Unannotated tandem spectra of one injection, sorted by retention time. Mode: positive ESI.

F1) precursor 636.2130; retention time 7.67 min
strong (>30%): 413.122
medium (5-30%): 207.068 414.131
weak (<5%): 355.077 355.091

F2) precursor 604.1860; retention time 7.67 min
strong (>30%): 207.066 421.149
medium (5-30%): 157.055 215.097 247.097 265.110 277.076 413.119 422.157
weak (<5%): 140.068 149.022 170.123 229.051 266.129 277.087 335.109 363.109 381.117 414.152 421.112 422.136 426.233 439.111 448.206 568.322 587.316

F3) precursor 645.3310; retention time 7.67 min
strong (>30%): 207.067 208.073 224.108 247.106 265.109 339.082 355.083 413.125 471.158 472.169 587.200
medium (5-30%): 59.052 89.056 149.023 157.050 175.065 189.067 243.110 297.049 335.124 343.070 344.115 353.199 400.132 414.148 419.246 421.152 453.188 454.178 466.350 587.164 588.150 600.149 600.317 628.209 628.353

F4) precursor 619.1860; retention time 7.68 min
strong (>30%): 413.125
medium (5-30%): 207.067 355.086 414.130
weak (<5%): 149.022 171.066

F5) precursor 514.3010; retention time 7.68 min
strong (>30%): 152.103 152.109 227.131 245.139 252.197 253.197 290.144 326.237 427.229 467.201 496.335
medium (5-30%): 100.110 113.110 121.067 124.113 152.119 153.125 171.127 193.078 204.187 207.074 210.043 225.086 252.215 259.220 265.112 288.144 299.200 304.234 327.129 334.256 358.208 378.067 384.862 451.223 460.222

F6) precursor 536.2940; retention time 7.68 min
strong (>30%): 152.111 171.103 172.139 207.065 215.950 221.178 273.134 292.190 299.161 344.673 364.127 400.088 401.194 432.098 455.271 463.275 509.264
medium (5-30%): 135.043 153.058 164.109 184.078 215.106 291.206 293.191 354.176 388.214 399.707 407.198 454.321 460.133 463.167 474.319 489.758 527.285

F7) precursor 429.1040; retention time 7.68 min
strong (>30%): 281.116
medium (5-30%): 149.027 247.058 282.120
weak (<5%): 184.144 189.015 206.115

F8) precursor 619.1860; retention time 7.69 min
strong (>30%): 413.124
medium (5-30%): 149.023 207.065 355.080 414.130
weak (<5%): 171.074 189.056 265.104 355.096 619.193

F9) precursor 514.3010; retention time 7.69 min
strong (>30%): 152.106 207.064 233.813 245.139 327.126
medium (5-30%): 127.114 133.089 140.071 170.128 171.098 171.117 207.075 211.110 238.228 247.066 251.984 252.192 269.078 291.146 291.195 297.141 321.034 359.250 367.122 389.095 391.171 405.206 410.930 436.295 438.070 471.241 471.289 474.256 483.227 493.804 496.330

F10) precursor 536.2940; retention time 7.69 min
strong (>30%): 213.158 229.048 237.083 265.115 289.145 292.191 293.206 335.240 363.186 384.021 441.207 495.184 495.215
medium (5-30%): 100.054 117.076 149.033 170.988 199.091 215.095 224.109 236.129 313.154 347.039 365.147 371.247 377.265 382.155 388.148 393.215 409.347 427.123 432.106 447.269 484.294 519.239 529.224

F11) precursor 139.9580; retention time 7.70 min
strong (>30%): 115.056
medium (5-30%): 80.974 98.960
weak (<5%): 57.942 91.058 99.014 100.081

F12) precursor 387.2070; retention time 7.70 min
strong (>30%): 151.068 189.026 206.061 206.149 259.060 264.008 288.187 289.179 303.125 329.134 351.219
medium (5-30%): 79.057 112.107 115.084 127.036 132.079 135.100 136.076 137.056 149.023 171.006 171.017 171.036 187.151 208.133 218.118 261.164 265.105 265.987 288.218 304.131 305.106 323.101 327.186 341.200 361.195

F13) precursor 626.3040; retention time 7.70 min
strong (>30%): 133.084 144.074 157.050 197.033 207.064 215.095 277.107 287.211 297.063 321.141 322.845 356.006 359.186 362.695 420.089 471.158 481.175 498.701 529.062 529.315 535.216 535.715 542.079 545.081 545.165 562.070 569.167 569.200 575.135 582.213 599.382 609.302 609.761 609.826 614.574

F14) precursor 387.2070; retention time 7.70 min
strong (>30%): 239.181 259.055 259.067 298.202 305.891 329.140
medium (5-30%): 69.048 109.028 123.080 134.094 147.119 149.024 162.086 173.050 179.045 180.109 181.040 188.063 190.119 205.043 225.118 229.151 248.070 256.114 290.141 305.081 305.093 306.143 306.220 306.909 314.042 330.115 346.193 347.172 369.308 380.949

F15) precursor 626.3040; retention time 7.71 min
strong (>30%): 124.119 125.102 191.119 215.089 217.114 228.151 261.241 265.069 265.104 265.116 330.154 331.263 363.153 414.134 419.061 436.227 506.219 538.161 569.171 590.752 608.277 617.341 617.688
medium (5-30%): 223.138 224.140 265.127 312.189 339.199 405.130 421.062 433.734 504.225 522.026 528.163 579.225 596.308

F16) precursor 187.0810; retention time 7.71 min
strong (>30%): 91.054 117.070 128.062 129.067
medium (5-30%): 77.042 81.074 93.077 103.053 105.070 105.077 106.079 115.053 116.056 129.075 130.075 131.088 141.073 142.080 143.089 145.086 145.101 153.070 153.079 154.072 154.081 157.065 158.071 158.080 172.074 172.084 172.093 172.099
weak (<5%): 71.072 105.058 115.068 144.061

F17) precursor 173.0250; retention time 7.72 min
strong (>30%): 77.038 105.029 105.036
medium (5-30%): 70.982 76.022 79.058 98.095 101.039 103.056 104.045 104.057 106.039 106.064 115.052 115.059 116.053 116.060 117.057 117.071 117.076 118.070 127.053 128.065 129.066 129.077 130.068 130.079 132.000 132.053 142.074 143.093 144.068 146.065 147.045 157.054 158.110

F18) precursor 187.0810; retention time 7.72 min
strong (>30%): 91.055 115.054 117.069 128.061 129.073 141.070 154.080 172.085
medium (5-30%): 77.037 77.049 81.020 92.059 103.057 104.057 105.033 105.071 117.079 119.086 127.054 130.064 130.073 131.083 131.090 143.086 145.103 152.057 153.063 153.074 157.062 157.072 158.070 158.081 161.047 169.100 171.086 172.097

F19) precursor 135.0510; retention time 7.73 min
strong (>30%): 91.054 115.054
medium (5-30%): 63.027 65.039 77.036 78.051 79.055 91.062 92.026 92.060 103.055 105.072 119.049 121.098
weak (<5%): 53.018 77.043 116.064 119.064 120.077

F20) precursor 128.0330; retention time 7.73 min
strong (>30%): 102.047
medium (5-30%): 76.031 78.048 103.045 126.046 126.052
weak (<5%): 103.053

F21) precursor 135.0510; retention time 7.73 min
strong (>30%): 91.052 91.058 91.062
medium (5-30%): 61.007 65.039 65.046 67.059 77.034 77.040 79.056 93.067 105.069 105.075 106.078 107.058 115.052 115.059 117.068
weak (<5%): 79.043 79.048 80.053 89.040 92.057 93.050 93.061 102.040 103.059 122.090

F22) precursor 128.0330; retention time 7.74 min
strong (>30%): 102.046
medium (5-30%): 77.040 78.044 78.049 102.053 103.052 125.035 126.050
weak (<5%): 76.033

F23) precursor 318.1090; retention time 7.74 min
strong (>30%): 105.032 135.080 163.081
medium (5-30%): 91.053 91.058 95.091 97.066 105.078 107.081 107.089 108.049 128.068 129.070 158.101 167.108 175.080 181.124 192.070 197.095 215.111 216.115 219.118 220.134 223.084 223.092 229.133 237.083 237.150 239.106 250.069 255.205 257.125 269.105 276.116 277.169 298.101

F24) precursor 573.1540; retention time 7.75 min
strong (>30%): 305.102 453.116
medium (5-30%): 207.065 247.059 265.104 265.118 454.120
weak (<5%): 306.105 454.139 551.832

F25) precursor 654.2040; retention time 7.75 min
strong (>30%): 207.065 265.107
medium (5-30%): 149.024 208.070 266.110
weak (<5%): 413.123

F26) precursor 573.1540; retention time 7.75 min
strong (>30%): 453.116
medium (5-30%): 207.064 247.061 265.108 305.098 305.112 454.123
weak (<5%): 149.026 207.072 425.160

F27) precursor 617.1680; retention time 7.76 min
strong (>30%): 403.102
medium (5-30%): 149.026 207.067 229.049 265.110 404.106 421.146 422.152 443.134
weak (<5%): 277.072

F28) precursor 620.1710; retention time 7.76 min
strong (>30%): 207.066 208.071
medium (5-30%): 149.024 150.021 189.066 265.105 265.120 422.242 557.804
weak (<5%): 149.034 217.107 266.111 413.114 413.132 580.245

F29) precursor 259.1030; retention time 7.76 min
strong (>30%): 105.072 143.086 157.101 185.134
medium (5-30%): 79.059 91.054 93.067 105.035 105.048 106.072 109.071 117.062 119.091 128.062 129.066 129.073 130.076 132.076 141.074 142.081 144.087 154.080 155.091 161.093 165.072 167.084 171.079 171.088 171.118 179.093 185.123 213.129 215.142
weak (<5%): 77.038 186.095 198.109

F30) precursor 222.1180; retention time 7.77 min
strong (>30%): 108.045
medium (5-30%): 79.058 80.050 81.051 93.069 95.978 96.942 97.071 97.969 105.041 109.043 109.051 115.053 119.085 129.072 207.123
weak (<5%): 67.056 80.058 83.087 93.965 95.088 105.071 109.058 111.073 113.043 118.075 122.056 131.022 136.985 152.052 163.119 177.069 182.079 184.026 190.978 207.113

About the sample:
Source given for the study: cover crops
Preparation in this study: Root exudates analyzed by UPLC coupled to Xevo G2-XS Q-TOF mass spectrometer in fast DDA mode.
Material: root exudate
Project: CoverCrop RootExudates LCMS/MS DDA
Repository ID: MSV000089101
